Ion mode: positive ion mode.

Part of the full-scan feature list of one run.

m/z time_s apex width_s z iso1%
514.527 914 4.2e1 7 - -
111.326 914 4.1e1 23 - -
668.268 914 3.9e1 7 - -
381.196 914 3.7e1 5 - -
584.489 915 1.3e2 4 - -
284.909 915 1.1e2 43 - -
669.271 915 1.0e2 10 - -
498.394 915 8.7e1 4 - -
475.395 915 5.6e1 5 - -
647.603 915 5.3e1 4 - -
730.543 915 4.2e1 4 - -
113.967 915 3.6e1 19 - -
547.495 915 9.6e1 9 - -
571.463 915 8.0e1 10 - -
471.458 915 5.7e1 5 - -
446.365 915 5.5e1 5 - -
692.671 915 3.6e1 3 - -
789.493 915 3.6e1 7 - -
574.518 916 1.4e2 15 - -
558.491 916 1.3e2 4 - -
497.479 916 1.3e2 22 - -
600.524 916 1.0e2 6 - -
568.570 916 9.2e1 3 - -
662.633 916 8.7e1 7 - -
503.425 916 6.5e1 15 - -
682.612 916 5.5e1 7 - -
380.330 916 5.3e1 5 - -
649.625 916 4.8e1 11 - -
666.670 916 3.8e1 3 - -
516.443 916 1.2e2 37 - -
616.555 916 9.0e1 6 - -
141.961 916 7.6e1 11 - -
644.591 916 7.5e1 17 - -
840.527 916 5.8e1 10 - -
664.658 916 5.6e1 6 - -
676.644 916 5.4e1 6 - -
703.513 916 4.3e1 5 - -
590.244 916 4.1e1 5 - -
556.453 917 1.2e2 9 - -
778.491 917 9.8e1 3 - -
